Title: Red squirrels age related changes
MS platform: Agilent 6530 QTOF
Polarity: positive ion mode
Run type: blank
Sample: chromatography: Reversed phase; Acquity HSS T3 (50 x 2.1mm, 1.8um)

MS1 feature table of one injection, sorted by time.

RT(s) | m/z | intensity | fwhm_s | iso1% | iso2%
1429 | 559.472 | 3.6e3 | 6 | 38 | -
1429 | 188.979 | 3.5e3 | 39 | - | -
1429 | 568.428 | 3.2e3 | 4 | 58 | -
1430 | 872.769 | 8.7e3 | 5 | 66 | -
1430 | 953.745 | 8.3e3 | 5 | 63 | -
1430 | 899.765 | 4.3e3 | 5 | - | -
1430 | 951.738 | 4.3e3 | 15 | 63 | -
1430 | 143.030 | 4.2e3 | 115 | - | -
1430 | 900.787 | 4.1e3 | 7 | - | -
1430 | 155.003 | 4.0e3 | 40 | - | -
1430 | 126.986 | 3.7e3 | 50 | - | -
1430 | 883.713 | 3.6e3 | 6 | - | -
1430 | 469.346 | 3.2e3 | 4 | - | -
1430 | 677.559 | 2.1e4 | 4 | 40 | -
1430 | 699.542 | 9.5e3 | 4 | 42 | -
1430 | 738.549 | 7.9e3 | 4 | 53 | -
1430 | 896.757 | 3.4e3 | 6 | - | -
1430 | 214.988 | 3.3e3 | 55 | - | -
1432 | 778.538 | 2.1e4 | 6 | 63 | -
1432 | 800.524 | 1.6e4 | 4 | - | -
1432 | 784.489 | 1.0e4 | 3 | 56 | -
1432 | 393.756 | 8.6e3 | 4 | 41 | -
1432 | 373.243 | 6.5e3 | 4 | 38 | -
1432 | 714.542 | 4.8e3 | 4 | - | -
1432 | 394.755 | 4.0e3 | 4 | - | -
1432 | 717.537 | 3.8e3 | 3 | - | -
1432 | 741.550 | 7.5e3 | 4 | - | -
1432 | 708.531 | 4.7e3 | 3 | 84 | -
1433 | 719.569 | 1.5e4 | 4 | 48 | -
1433 | 742.545 | 5.4e3 | 9 | - | -
1433 | 749.558 | 2.0e4 | 4 | 55 | 20
1433 | 788.533 | 4.5e3 | 2 | 56 | -
1434 | 766.537 | 6.3e3 | 5 | 53 | 28
1434 | 383.266 | 4.8e3 | 5 | 52 | -
1434 | 794.537 | 3.6e3 | 3 | 65 | -
1434 | 915.740 | 8.8e3 | 4 | 66 | -
1434 | 772.550 | 5.4e3 | 3 | - | -
1434 | 673.583 | 4.4e3 | 11 | - | -
1434 | 917.724 | 4.3e3 | 10 | - | -
1434 | 855.737 | 4.1e3 | 6 | - | -
1435 | 826.562 | 1.7e4 | 4 | 54 | -
1435 | 657.508 | 1.3e4 | 5 | 47 | 16
1435 | 189.638 | 9.7e3 | 4 | 25 | -
1435 | 601.502 | 4.6e3 | 11 | 50 | -
1435 | 169.124 | 4.3e3 | 3 | - | -
1435 | 396.747 | 7.7e3 | 4 | 55 | -
1435 | 601.496 | 4.9e3 | 6 | 48 | -
1435 | 370.355 | 3.4e3 | 10 | - | -
1436 | 671.575 | 1.8e4 | 10 | 53 | -
1436 | 569.389 | 1.5e4 | 3 | 33 | 11
1436 | 855.727 | 3.6e3 | 12 | - | -
1436 | 692.534 | 3.2e3 | 3 | - | -
1436 | 453.336 | 1.1e4 | 7 | 33 | -
1436 | 800.566 | 3.5e3 | 4 | 62 | -
1437 | 531.410 | 1.0e4 | 4 | - | -
1437 | 820.528 | 3.5e3 | 4 | 54 | -
1437 | 384.748 | 2.0e4 | 4 | 41 | -
1437 | 450.299 | 6.3e3 | 4 | 25 | -
1437 | 337.168 | 4.0e3 | 4 | - | -
1438 | 563.233 | 7.5e3 | 5 | 36 | -
1438 | 700.574 | 9.4e3 | 4 | - | -
1438 | 682.551 | 3.2e3 | 3 | - | -
1439 | 826.543 | 1.8e4 | 5 | - | -
1439 | 138.972 | 4.2e3 | 51 | - | -
1439 | 421.755 | 3.5e3 | 8 | 51 | -
1439 | 828.555 | 3.2e3 | 5 | - | -
1439 | 116.986 | 6.9e3 | 39 | - | -
1439 | 806.563 | 6.5e3 | 7 | - | -
1439 | 900.786 | 4.6e3 | 3 | - | -
1439 | 176.953 | 4.5e3 | 38 | - | -
1439 | 681.508 | 3.8e3 | 6 | - | -
1439 | 927.749 | 3.4e3 | 15 | 58 | 63
1439 | 896.765 | 3.2e3 | 10 | - | -
1440 | 907.764 | 1.0e4 | 11 | 59 | 35
1440 | 737.559 | 1.0e4 | 4 | 56 | -
1440 | 898.781 | 6.9e3 | 11 | - | -
1440 | 931.769 | 4.4e3 | 16 | - | -
1440 | 919.720 | 3.4e3 | 16 | - | -
1440 | 883.725 | 3.3e3 | 10 | - | -
1440 | 969.765 | 3.3e3 | 13 | 68 | 46
1440 | 377.266 | 3.0e3 | 4 | - | -
1440 | 937.740 | 8.0e3 | 16 | 45 | -
1440 | 101.965 | 7.4e3 | 40 | - | -
1440 | 899.764 | 5.1e3 | 9 | 81 | -
1441 | 849.683 | 3.1e3 | 5 | - | -
1441 | 127.957 | 1.1e4 | 51 | - | -
1442 | 409.754 | 1.1e4 | 4 | 51 | -
1442 | 173.961 | 7.9e3 | 68 | - | -
1442 | 589.248 | 8.7e3 | 4 | 42 | -
1442 | 594.487 | 6.2e3 | 3 | 40 | -
1442 | 159.982 | 6.1e3 | 52 | - | -
1442 | 718.541 | 5.3e3 | 3 | 55 | -
1442 | 740.529 | 3.1e3 | 3 | - | -
1443 | 476.315 | 7.1e3 | 5 | 27 | -
1443 | 855.570 | 4.3e3 | 3 | - | -
1443 | 790.536 | 3.5e3 | 7 | 68 | -
1443 | 397.754 | 1.7e4 | 4 | 47 | -
1443 | 752.044 | 4.6e3 | 3 | 51 | -
1444 | 798.505 | 1.2e4 | 6 | 56 | -
1444 | 749.036 | 7.1e3 | 3 | 90 | -
